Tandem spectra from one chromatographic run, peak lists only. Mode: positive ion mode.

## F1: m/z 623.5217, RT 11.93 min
110.1074	14
132.1013	24
137.9143	13
172.1187	13
187.0973	11
231.1900	12
254.2959	12
256.1726	15
256.2649	12
264.2664	27
267.2565	14
268.3047	21
282.2779	23
284.2926	13
291.1924	12
313.3406	12
341.1956	12
343.2290	15
344.3273	11
383.3118	12
391.9921	12
510.5522	16
520.5834	15
558.0807	12
604.6435	12
606.6132	12
621.8287	15
623.5201	100

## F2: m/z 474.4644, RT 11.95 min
107.0689	67
121.1024	84
148.0910	67
148.9801	57
163.0998	72
165.1063	76
165.1293	52
220.1573	69
258.2863	60
286.3084	53
287.0454	56
299.7100	47
333.1695	37
335.2516	68
336.2132	53
337.2819	67
369.2504	49
405.4150	43
408.4022	72
427.1921	51
427.2943	75
428.1088	83
429.3065	44
431.1370	68
455.2465	49
471.4839	40
472.3259	85
474.4681	100

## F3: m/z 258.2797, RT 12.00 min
96.0146	10
130.0693	9
135.0929	10
136.0882	15
142.0512	9
144.0506	16
146.0585	20
147.0663	63
147.1012	11
148.0690	9
148.0937	12
158.0700	9
160.0479	9
163.0569	13
172.0853	13
175.0631	100
176.0695	32
186.0563	30
186.1039	9
187.0542	12
188.0688	29
189.1260	14
198.0726	9
201.0744	10
203.0924	11
214.0936	12
215.1126	12
240.1294	9

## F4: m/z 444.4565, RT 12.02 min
54.9590	14
104.0081	12
145.9846	9
166.0964	12
191.1212	12
206.1142	14
221.0581	11
227.0203	8
228.2679	12
283.1659	8
287.2681	12
298.1363	13
306.1382	9
307.2661	9
319.2624	10
339.3920	8
346.2040	8
348.3933	11
375.2874	8
377.2577	10
385.3075	9
399.4342	8
403.3170	9
424.4526	13
441.4776	9
442.4018	50
442.5088	9
444.4560	100

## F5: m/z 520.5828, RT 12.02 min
74.0165	16
112.1085	17
124.0893	18
138.1246	16
155.1099	17
173.0721	16
240.2599	14
254.2846	19
264.2724	19
270.2818	38
270.7877	20
271.2851	13
272.2911	19
279.0500	21
282.3134	39
284.9079	14
298.3069	23
303.1234	16
338.3747	15
372.1748	14
385.2724	19
453.4844	15
464.5244	21
483.5246	14
506.5641	32
518.4412	16
518.5316	23
520.5812	100

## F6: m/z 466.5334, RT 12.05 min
65.0252	11
66.9336	11
127.1435	10
148.9828	11
157.1553	23
166.0172	12
177.0143	10
184.1675	13
201.0858	11
214.2521	11
220.1107	9
223.0993	9
224.1277	11
234.2258	12
242.2918	15
254.2842	11
282.3105	10
301.1370	9
319.2557	9
330.2234	12
358.1370	12
421.2975	10
450.4719	12
450.5141	10
453.3622	12
464.2146	10
464.4888	14
466.5387	100

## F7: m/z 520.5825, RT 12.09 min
96.9167	23
128.1429	22
135.1207	22
180.8004	25
228.2292	24
242.2888	25
254.2840	40
256.2682	25
258.1720	37
264.2760	77
265.2690	22
267.0948	25
268.3099	28
270.2768	36
284.2946	23
289.0771	30
296.3445	23
414.2567	22
417.4062	26
436.5037	23
464.5083	29
482.5359	35
483.5671	23
502.5013	48
504.5173	26
518.5165	45
518.5560	23
520.5776	100

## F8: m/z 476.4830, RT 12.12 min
109.0814	16
113.0615	14
118.9659	12
124.0856	10
126.0695	13
218.9230	11
221.1137	11
239.2345	10
240.2747	8
241.2772	8
242.2724	13
251.1199	10
305.1609	18
318.1899	9
342.2645	9
377.2104	10
393.3664	8
416.2805	10
421.2756	11
421.3490	8
429.3759	12
431.3552	10
432.2846	9
441.2867	8
457.4412	11
474.4054	9
474.5060	10
476.4851	100

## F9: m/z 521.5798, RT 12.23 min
109.1023	17
112.1126	20
121.1133	22
124.0852	27
178.9551	14
209.1154	18
254.2842	39
256.2637	76
264.2686	36
265.2864	20
268.3002	100
269.3000	21
272.2975	19
282.3143	69
282.3466	14
286.3106	27
295.1097	15
296.3384	15
298.3202	21
319.7417	19
452.4770	15
479.5286	15
482.5316	29
491.3178	15
492.5434	25
506.5319	23
506.5687	20
521.5765	81

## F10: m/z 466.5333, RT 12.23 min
91.0570	13
126.0986	11
130.0985	17
135.0049	16
145.1019	12
193.1212	11
226.2528	24
238.0587	13
242.2507	12
244.2631	15
254.2864	10
270.2839	11
282.3166	17
288.1815	10
301.2088	15
356.4041	11
368.3571	10
381.4345	16
405.2669	14
409.1698	11
409.2140	11
420.3016	17
433.3976	13
434.2422	11
436.5067	13
441.0201	14
464.4843	17
466.5307	100

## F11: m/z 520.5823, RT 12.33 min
124.0804	12
173.0881	12
189.0661	13
244.1489	15
249.1374	16
254.2889	15
256.2594	13
264.2691	27
264.3020	13
268.2993	14
269.8274	11
282.2759	12
282.3213	27
285.2978	14
286.3130	12
329.2094	11
334.3471	11
335.1872	13
371.1600	13
389.2827	12
417.2522	12
464.5137	28
482.5222	40
483.5299	20
492.5538	12
505.5092	11
518.5402	22
520.5842	100

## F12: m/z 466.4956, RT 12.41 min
135.0042	10
151.1440	8
177.0289	9
203.0338	10
206.9327	8
214.2563	8
222.2256	7
224.2361	9
226.2528	8
229.2315	7
234.1146	9
242.2504	8
243.2540	9
254.2806	10
255.1226	11
268.3025	13
270.2923	8
272.1221	9
285.3156	9
295.1116	8
317.2568	7
326.3314	8
330.1956	8
349.2264	9
419.2202	10
436.5086	8
439.0581	8
466.4930	100

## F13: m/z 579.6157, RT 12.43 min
111.1208	14
122.1057	18
144.1140	14
208.1038	17
250.2566	15
254.2844	12
282.3098	29
283.3079	23
284.2991	14
285.2954	12
297.3284	12
310.3217	14
335.3191	16
340.2912	13
349.2635	12
350.8701	15
387.8727	13
491.3197	16
507.9675	12
520.5794	100
520.6886	12
521.5853	14
537.6107	13
539.5926	18
547.5421	14
576.5566	18
577.3418	16
577.5735	17

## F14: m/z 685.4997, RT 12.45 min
105.0771	10
112.0811	9
133.0856	10
177.1146	11
180.1109	11
192.1392	10
203.0889	12
213.1621	10
216.1266	12
237.1091	11
270.9773	12
282.9617	10
303.2720	9
323.2847	12
367.3319	12
389.3484	10
406.3283	9
432.2813	12
482.5226	12
487.4486	10
532.4734	10
549.2769	11
617.5121	100
618.5190	52
619.5212	22
646.6019	9
651.5598	12
683.5914	9

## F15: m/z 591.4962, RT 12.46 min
124.0884	16
135.0028	10
137.1313	10
183.1007	11
189.1233	14
243.0968	10
264.2668	11
279.1166	9
282.3071	9
295.3117	10
300.2820	10
306.2184	10
308.2252	10
308.2915	11
314.2744	9
324.3331	11
335.0994	10
363.2521	9
457.2769	10
491.3628	9
497.6882	10
537.4900	9
555.5050	11
562.5923	10
588.5373	20
588.5890	9
589.5434	11
591.4960	100

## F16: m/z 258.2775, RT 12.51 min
66.0643	9
103.0427	7
104.0521	9
115.0502	7
121.1040	9
130.0639	7
133.0918	7
146.0612	8
147.0682	9
148.0685	6
151.0732	7
158.0639	8
163.1167	7
173.1050	8
174.0548	16
175.0626	100
176.0637	8
179.1697	8
182.0735	7
186.0555	8
187.0556	17
188.0684	7
189.0892	7
198.0943	7
200.1057	9
202.1031	8
212.1001	8
216.1167	7

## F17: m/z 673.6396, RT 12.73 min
74.9138	12
109.0738	12
111.0883	14
117.0921	16
124.0864	24
125.0946	12
140.1462	12
149.0754	16
163.0980	14
164.0838	16
166.0457	13
166.0975	100
167.0968	17
168.1140	24
239.0422	13
265.1626	14
303.3044	12
327.2005	15
433.9708	15
461.2610	11
487.3802	14
508.5325	12
540.6251	11
626.5743	11
629.3139	12
670.6194	12
671.4438	14
671.6230	30

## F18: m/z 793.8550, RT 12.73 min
184.0790	22
205.1087	10
207.1263	14
249.1218	10
270.1250	9
285.1572	10
286.1825	31
287.0669	10
287.1579	13
287.1864	16
288.1956	52
289.1982	29
291.1904	10
341.1568	9
343.2159	9
383.9288	9
482.5393	27
483.5268	14
495.3775	9
508.5459	100
509.5518	53
522.6368	9
531.5310	9
538.5970	11
605.5428	13
666.4878	13
734.5073	9
790.6849	9

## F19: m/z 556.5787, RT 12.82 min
137.1290	13
181.1077	12
189.0139	13
240.0414	15
258.1111	11
267.2602	13
285.1463	12
286.3125	13
293.1296	13
294.1412	16
311.3283	12
312.3217	12
317.2838	13
322.3493	13
331.3077	16
347.3147	12
387.3627	12
437.4798	12
473.4765	16
494.5580	18
509.5522	29
518.5660	15
519.5652	12
536.5748	27
537.3291	12
553.6606	12
554.5601	12
556.5828	100

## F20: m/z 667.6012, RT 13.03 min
112.0878	30
130.0968	37
138.0549	30
158.9612	40
162.1018	34
189.1155	29
205.9778	35
226.9431	34
281.0634	38
282.2894	43
291.2717	45
297.2781	43
311.2958	61
312.3084	29
390.3544	30
404.8645	32
417.3419	42
430.3921	30
438.9830	41
482.5248	100
484.5406	30
522.5932	45
536.1694	38
538.5931	30
621.4547	32
664.6436	34
665.5487	40
667.6072	71

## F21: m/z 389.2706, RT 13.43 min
112.9878	15
135.1227	19
142.0297	16
184.0691	23
194.1918	15
208.9546	16
226.9303	14
230.8789	15
240.0343	17
243.7540	16
249.7708	15
260.8773	17
264.2715	16
266.1042	21
307.1230	15
322.8921	15
329.1725	20
347.8033	17
362.2556	66
362.3542	14
362.7572	16
365.6688	16
371.2627	100
371.7667	38
372.3355	19
380.2732	60
380.4061	17
380.7695	15

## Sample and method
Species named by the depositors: Pseudomonas aeruginosa group
Mass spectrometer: maXis
Setting: pH 8
Material: sputum culture in artificial CF medium
Health: cystic fibrosis
Data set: WinCF pH Experiments
Keywords: cystic fibrosis
Repository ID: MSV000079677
